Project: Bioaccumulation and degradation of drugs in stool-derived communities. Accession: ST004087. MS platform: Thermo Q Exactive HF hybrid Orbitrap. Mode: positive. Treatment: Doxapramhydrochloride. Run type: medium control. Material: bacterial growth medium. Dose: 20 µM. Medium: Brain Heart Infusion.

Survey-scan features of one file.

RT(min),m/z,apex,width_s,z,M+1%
2.46,72.600,7.0e5,2,-,-
2.46,163.102,7.0e5,2,-,-
2.46,359.229,6.5e5,4,-,-
2.46,199.108,5.3e5,4,-,-
2.46,84.266,5.2e5,2,-,-
2.46,288.679,5.0e5,2,-,-
2.46,235.119,4.1e5,5,-,-
2.46,377.191,3.5e5,4,-,-
2.46,295.177,3.3e5,3,-,-
2.47,378.202,4.3e6,3,1,17
2.47,472.277,2.1e6,3,1,21
2.47,330.202,2.0e6,3,1,20
2.47,86.060,1.9e6,2,-,-
2.47,270.156,1.7e6,3,-,-
2.47,652.905,1.5e6,2,-,-
2.47,157.097,1.3e6,3,-,-
2.47,357.213,1.3e6,3,-,-
2.47,289.139,1.2e6,2,-,-
2.47,163.098,1.1e6,2,-,-
2.47,155.081,1.1e6,3,-,-
2.47,198.124,7.1e5,2,-,-
2.47,263.171,6.6e5,3,-,-
2.47,201.123,6.3e5,3,-,-
2.47,313.144,5.9e5,5,-,-
2.47,350.173,5.6e5,3,-,-
2.47,229.118,5.0e5,3,-,-
2.47,851.535,4.9e5,2,-,-
2.47,440.251,4.5e5,2,-,-
2.47,72.601,4.3e5,2,-,-
2.47,118.597,3.6e5,3,-,-
2.47,149.023,3.4e5,5,-,-
2.48,411.260,4.2e6,3,1,25
2.48,286.176,4.1e6,2,1,14
2.48,130.086,3.1e6,2,-,-
2.48,181.097,3.0e6,2,-,-
2.48,245.150,1.8e6,2,-,-
2.48,546.293,1.6e6,2,1,46
2.48,449.240,1.5e6,3,-,-
2.48,373.245,1.4e6,4,-,-
2.48,367.150,1.3e6,2,-,-
2.48,470.298,1.3e6,3,-,-
2.48,698.409,1.2e6,3,1,42
2.48,84.081,1.2e6,4,-,-
2.48,103.087,1.2e6,2,-,-
2.48,365.192,9.4e5,3,-,-
2.48,218.102,8.8e5,2,-,-
2.48,158.081,8.4e5,2,-,-
2.48,415.255,7.1e5,5,-,-
2.48,88.112,6.8e5,5,-,-
2.48,302.207,6.6e5,4,-,-
2.48,447.227,5.9e5,3,-,-
2.48,226.082,5.9e5,2,-,-
2.48,397.245,5.3e5,4,-,-
2.48,254.114,5.0e5,2,-,-
2.48,147.089,4.5e5,2,-,-
2.48,176.092,4.4e5,3,-,-
2.48,484.241,4.3e5,3,-,-
2.48,238.107,4.3e5,2,-,-
2.48,182.985,4.1e5,2,-,-
2.48,402.235,4.0e5,2,-,-
2.48,385.208,3.6e5,3,-,-
2.48,312.192,3.5e5,2,-,-
2.48,686.399,4.3e6,3,1,42
2.48,659.340,4.0e6,2,1,34
2.48,780.391,3.8e6,2,1,41
2.48,433.242,3.1e6,1,-,-
2.48,681.322,2.8e6,3,1,27
2.48,245.161,2.4e6,2,-,-
2.48,74.097,2.1e6,8,-,-
2.48,187.108,2.0e6,2,-,-
2.48,245.124,1.8e6,2,-,-
2.48,310.174,1.6e6,2,-,-
2.48,262.119,1.5e6,2,-,-
2.48,354.200,1.5e6,3,-,-
2.48,328.139,1.5e6,3,-,-
2.48,141.066,1.3e6,2,-,-
2.48,122.064,1.1e6,2,-,-
2.48,568.274,1.1e6,2,-,-
2.48,102.128,1.0e6,5,-,-
2.48,224.176,8.9e5,2,-,-
2.48,620.273,8.0e5,2,-,-
2.48,74.931,7.9e5,1,-,-
2.48,156.077,6.8e5,2,-,-
2.48,720.390,6.6e5,1,-,-
2.48,105.037,6.6e5,2,-,-
2.48,446.261,5.1e5,3,-,-
2.48,226.119,4.5e5,2,-,-
2.48,316.150,4.4e5,4,-,-
2.48,380.193,4.2e5,2,-,-
2.48,407.228,4.1e5,3,-,-
2.48,506.298,3.6e5,2,-,-
2.48,126.055,3.5e5,4,-,-
2.48,360.213,3.5e5,3,-,-
2.49,225.121,3.3e6,3,1,10
2.49,551.300,2.0e6,2,2,68
2.49,696.367,1.8e6,1,-,-
2.49,89.071,1.2e6,2,-,-
2.49,183.113,7.9e5,3,-,-
2.49,555.245,5.8e5,7,-,-
2.49,588.303,5.1e5,2,-,-
2.50,243.134,1.8e6,3,1,12
2.50,708.381,1.7e6,2,-,-
2.50,573.282,1.3e6,2,-,-
2.50,134.113,8.8e5,2,-,-
2.50,194.022,4.9e5,2,-,-
2.50,562.792,4.6e5,2,2,44
2.51,247.103,1.9e6,3,1,11
2.51,124.087,1.5e6,3,-,-
2.51,525.267,1.5e6,2,-,-
2.51,547.249,1.4e6,3,1,31
2.51,315.090,1.3e6,3,-,-
2.51,730.362,1.3e6,2,-,-
2.51,607.276,1.2e6,2,2,65
2.51,245.090,9.7e5,2,-,-
2.51,350.121,8.8e5,3,-,-
2.51,201.087,7.5e5,3,-,-
2.51,383.078,6.4e5,3,-,-
2.51,165.014,6.0e5,3,-,-
2.51,327.091,4.9e5,2,-,-
2.51,798.350,4.3e5,2,-,-
2.51,245.051,2.9e6,2,-,-
2.51,313.038,2.0e6,2,-,-
2.51,381.026,1.3e6,2,-,-
2.51,702.864,1.1e6,3,-,-
2.51,136.076,1.0e6,3,-,-
2.51,641.270,8.5e5,4,2,62
2.51,267.072,8.1e5,2,-,-
2.51,259.103,7.6e5,3,-,-
2.51,703.304,5.8e5,3,-,-
2.51,449.013,5.7e5,2,-,-
2.51,675.263,5.2e5,2,2,78
2.51,455.226,5.0e5,2,-,-
2.51,335.059,4.9e5,2,-,-
2.51,372.103,3.6e5,2,-,-
2.51,517.001,3.5e5,2,-,-
2.51,403.046,3.4e5,2,-,-
2.52,362.020,3.3e6,2,-,-
2.52,185.115,2.1e6,4,1,12
2.52,294.032,1.9e6,2,1,11
2.52,634.876,1.3e6,4,-,-
2.52,236.072,1.2e6,4,-,-
2.52,637.962,1.1e6,2,-,-
2.52,165.055,9.8e5,2,-,-
2.52,430.007,9.5e5,2,-,-
2.52,437.086,8.3e5,2,-,-
2.52,838.838,7.0e5,3,-,-
2.52,132.003,6.9e5,3,-,-
2.52,569.231,6.3e5,2,-,-
2.52,105.043,6.3e5,4,-,-
2.52,573.061,6.1e5,2,-,-
2.52,236.112,4.5e5,2,-,-
2.52,497.995,3.9e5,2,-,-
2.52,709.256,3.7e5,2,2,83
2.53,434.000,4.2e6,2,1,12
2.53,498.901,4.1e6,3,1,9
2.53,86.060,3.4e6,1,-,-
2.53,501.988,2.7e6,2,1,14
2.53,566.889,2.5e6,3,1,14
2.53,569.975,1.5e6,2,-,-
2.53,176.066,9.8e5,4,-,-
2.53,301.111,9.1e5,2,-,-
2.53,170.100,8.2e5,2,-,-
2.53,770.851,6.5e5,3,-,-
2.53,705.950,6.3e5,3,-,-
2.53,369.099,5.8e5,2,-,-
2.53,505.073,5.3e5,2,-,-
2.53,773.936,4.5e5,2,-,-
2.53,203.077,4.0e5,2,-,-
2.53,841.924,3.7e5,2,-,-
2.53,123.044,3.5e5,2,-,-
2.53,126.137,3.2e6,3,-,-
2.53,399.235,8.3e5,3,-,-
2.53,218.152,4.7e5,5,-,-
2.53,413.088,4.0e5,3,-,-
2.53,312.041,3.6e5,2,-,-
2.53,541.167,3.5e5,3,-,-
2.54,146.118,4.1e6,4,-,-
2.54,301.075,2.4e6,3,-,-
2.54,369.062,1.3e6,2,-,-
2.54,376.187,1.1e6,5,-,-
2.54,345.101,7.7e5,3,-,-
2.54,80.131,7.3e5,3,-,-
2.54,206.040,7.1e5,3,-,-
2.54,437.050,6.4e5,2,-,-
2.54,381.062,5.7e5,2,-,-
2.54,275.062,5.6e5,3,-,-
2.54,523.211,5.3e5,3,-,-
2.54,340.185,4.9e5,4,-,-
2.54,513.232,4.9e5,3,-,-
2.54,449.050,4.5e5,2,-,-
2.54,589.147,4.5e5,2,-,-
2.54,528.302,4.2e5,4,-,-
2.54,338.119,3.9e5,3,-,-
2.54,148.035,3.3e6,3,1,7
2.54,377.976,2.6e6,2,-,-
2.54,296.009,2.1e6,2,-,-
2.54,445.964,1.6e6,2,-,-
2.54,180.074,1.4e6,3,-,-
2.54,497.204,1.3e6,4,-,-
2.54,216.022,1.1e6,2,-,-
2.54,513.951,9.4e5,2,-,-
2.54,521.160,9.4e5,2,-,-
2.54,284.009,9.0e5,2,-,-
2.54,313.075,7.8e5,3,-,-
2.54,581.938,6.4e5,2,-,-
2.54,519.186,5.9e5,3,-,-
2.54,331.085,5.9e5,2,-,-
2.54,363.997,5.7e5,2,-,-
2.54,649.925,4.6e5,2,-,-
2.54,274.027,4.0e5,2,-,-
2.54,431.984,3.9e5,2,-,-
2.54,577.227,3.5e5,4,-,-
2.54,192.024,3.4e5,2,-,-
2.54,304.124,3.4e5,2,-,-
2.54,252.096,3.3e5,2,-,-
2.55,228.022,3.0e6,2,-,-
2.55,279.134,1.2e6,4,-,-
2.55,277.114,9.2e5,4,-,-
2.55,209.092,7.8e5,5,-,-
2.55,263.098,7.2e5,3,-,-
2.55,491.250,6.5e5,3,-,-
2.55,394.158,5.1e5,4,-,-
2.55,215.040,4.9e5,2,-,-
2.55,424.217,4.9e5,2,-,-
2.55,382.195,4.8e5,4,-,-
2.55,351.997,3.6e5,2,-,-
2.56,79.022,4.6e6,5,-,-
2.56,499.178,1.8e6,3,1,23
2.56,311.059,1.6e6,2,-,-
2.56,249.085,9.4e5,3,-,-
2.56,316.187,9.4e5,7,-,-
2.56,380.143,8.5e5,3,-,-
2.56,372.177,6.7e5,3,-,-
2.56,379.047,6.5e5,2,-,-
2.56,402.235,6.1e5,5,-,-
2.56,143.118,5.8e5,3,-,-
2.56,374.229,5.1e5,2,-,-
2.56,461.013,4.6e5,2,-,-
2.56,243.078,4.6e5,4,-,-
2.56,299.059,4.3e5,2,-,-
2.56,467.175,4.2e5,4,-,-
2.56,163.110,3.6e5,2,-,-
2.56,648.263,3.6e5,4,-,-
2.56,232.119,3.4e5,2,-,-
2.56,451.180,3.3e5,2,-,-
2.56,184.094,3.3e6,3,-,-
2.56,325.038,2.8e6,2,-,-
2.56,247.080,2.6e6,4,-,-
2.56,475.222,2.2e6,4,1,22
2.56,530.233,1.8e6,3,1,26
2.56,225.035,1.2e6,3,-,-
2.56,272.160,1.2e6,3,-,-
2.56,318.202,9.5e5,4,-,-
2.56,393.026,8.5e5,2,-,-
2.56,271.040,8.5e5,3,-,-
2.56,445.193,7.9e5,3,-,-
2.56,274.176,7.7e5,4,-,-
2.56,552.215,7.3e5,2,-,-
2.56,68.050,7.0e5,4,-,-
2.56,173.092,6.3e5,4,-,-
2.56,536.269,5.0e5,3,-,-
2.56,384.112,4.9e5,4,-,-
2.56,338.169,4.9e5,5,-,-
2.56,597.289,3.6e5,2,-,-
2.56,290.109,3.5e5,5,-,-
2.56,102.092,3.4e5,11,-,-
2.56,300.192,3.3e5,3,-,-
2.56,104.993,3.3e5,2,-,-
2.57,69.034,3.9e6,3,-,-
2.57,354.077,3.5e6,2,-,-
2.57,205.068,2.4e6,2,-,-
2.57,303.056,2.3e6,2,-,-
2.57,100.076,2.1e6,4,-,-
2.57,227.103,2.1e6,3,-,-
2.57,199.108,1.9e6,3,-,-
2.57,221.096,1.9e6,4,-,-
2.57,167.082,1.8e6,3,-,-
2.57,358.161,1.3e6,3,-,-
2.57,501.219,1.3e6,2,-,-
2.57,255.132,1.3e6,6,-,-
2.57,360.213,1.2e6,3,-,-
2.57,514.287,1.1e6,3,-,-
2.57,553.335,9.6e5,4,1,42
2.57,231.098,8.7e5,3,-,-
2.57,153.066,8.3e5,4,-,-
2.57,186.087,7.5e5,3,-,-
2.57,126.022,7.2e5,2,-,-
2.57,330.140,7.0e5,4,-,-
2.57,518.246,6.8e5,2,-,-
2.57,593.254,6.7e5,3,-,-
2.57,418.146,5.5e5,2,-,-
2.57,358.197,5.3e5,4,-,-
2.57,244.093,4.9e5,3,-,-
2.57,244.080,4.9e5,2,-,-
2.57,348.159,4.5e5,4,-,-
2.57,80.050,4.4e5,3,-,-
2.57,375.187,3.3e5,2,-,-
2.58,288.107,4.2e6,2,-,-
2.58,316.137,2.6e6,4,-,-
2.58,101.060,2.3e6,3,-,-
2.58,371.229,2.2e6,2,1,28
2.58,229.118,2.2e6,3,-,-
2.58,626.280,1.4e6,3,1,29
2.58,327.116,1.2e6,2,-,-
2.58,628.330,1.2e6,2,-,-
2.58,84.081,1.2e6,4,-,-
2.58,138.053,1.1e6,2,-,-
2.58,571.273,1.0e6,2,-,-
2.58,277.090,8.8e5,2,-,-
2.58,431.188,7.5e5,2,-,-
2.58,405.212,6.3e5,2,-,-
2.58,105.068,6.1e5,3,-,-
2.58,383.229,5.8e5,2,-,-
2.58,324.155,4.9e5,5,-,-
2.58,197.053,4.9e5,3,-,-
2.58,318.148,4.5e5,3,-,-
2.58,370.141,3.9e5,4,-,-
2.58,264.108,3.7e5,2,-,-
2.58,373.281,4.7e6,2,1,15
2.58,225.098,4.2e6,2,-,-
2.58,312.153,2.9e6,2,-,-
2.58,365.180,1.5e6,3,-,-
2.58,128.071,1.3e6,4,-,-
2.58,359.229,1.1e6,3,-,-
2.58,379.195,1.1e6,2,-,-
2.58,381.211,1.0e6,2,-,-
2.58,450.233,1.0e6,1,-,-
2.58,499.220,9.6e5,1,-,-
2.58,510.233,9.6e5,2,-,-
2.58,275.101,8.8e5,2,-,-
2.58,395.263,8.5e5,2,-,-
2.58,326.182,8.1e5,3,-,-
2.58,339.165,7.1e5,5,-,-
2.58,198.097,7.0e5,4,-,-
2.58,326.169,6.9e5,6,-,-
2.58,477.238,6.7e5,2,-,-
2.58,650.312,5.6e5,2,-,-
2.58,456.257,4.4e5,2,-,-
2.58,774.903,4.0e5,3,2,92
2.58,742.398,3.6e5,2,-,-
2.58,126.055,3.6e5,14,-,-
2.58,208.181,3.6e5,2,-,-
2.59,144.102,4.5e6,2,-,-
2.59,252.109,4.1e6,4,-,-
2.59,253.119,4.0e6,2,1,14
2.59,706.375,3.8e6,2,1,43
2.59,356.145,3.3e6,2,-,-
2.59,295.129,2.7e6,2,1,15
2.59,329.182,2.1e6,5,-,-
2.59,281.074,1.9e6,2,-,-
2.59,325.149,1.9e6,2,-,-
2.59,148.097,1.6e6,4,-,-
2.59,607.306,1.5e6,2,-,-
2.59,378.127,1.5e6,2,-,-
2.59,354.164,1.4e6,2,-,-
2.59,236.998,1.3e6,2,-,-
2.59,330.130,1.3e6,2,-,-
2.59,276.144,1.2e6,3,-,-
2.59,557.819,1.1e6,2,2,85
2.59,342.164,1.0e6,3,-,-
2.59,368.180,8.8e5,2,-,-
2.59,218.114,8.7e5,2,-,-
2.59,174.087,8.2e5,4,-,-
2.59,421.256,7.9e5,2,-,-
2.59,561.285,7.4e5,2,-,-
2.59,281.113,7.1e5,2,-,-
2.59,347.156,6.8e5,2,-,-
2.59,677.399,4.1e5,2,-,-
2.59,89.060,3.9e5,7,-,-
2.59,353.180,3.6e5,4,-,-
2.59,380.181,3.3e5,3,-,-
2.60,488.251,4.1e6,3,1,25
2.60,207.080,3.5e6,2,-,-
2.60,346.198,3.2e6,2,-,-
2.60,251.106,2.6e6,2,-,-
2.60,690.344,2.6e6,2,1,36
2.60,728.305,1.9e6,3,1,53
2.60,330.166,1.7e6,2,-,-
2.60,310.176,1.4e6,2,-,-
2.60,430.266,1.1e6,2,-,-
2.60,472.205,1.1e6,2,-,-
2.60,291.155,1.0e6,4,-,-
2.60,395.203,9.3e5,3,-,-
2.60,479.298,9.1e5,2,-,-
2.60,334.197,8.8e5,5,-,-
2.60,365.192,7.8e5,3,-,-
2.60,470.334,7.7e5,4,-,-
2.60,293.113,7.5e5,2,-,-
2.60,291.175,6.6e5,6,-,-
2.60,417.234,6.5e5,8,-,-
2.60,377.192,6.4e5,4,-,-
2.60,447.260,6.2e5,2,-,-
2.60,227.139,5.6e5,3,-,-
2.60,542.246,5.5e5,2,-,-
2.60,111.590,5.1e5,3,-,-
2.60,422.214,4.7e5,2,-,-
2.60,329.219,4.6e5,2,-,-
2.60,215.016,4.5e5,2,-,-
2.60,160.097,4.5e5,3,-,-
2.60,361.197,4.2e5,2,-,-
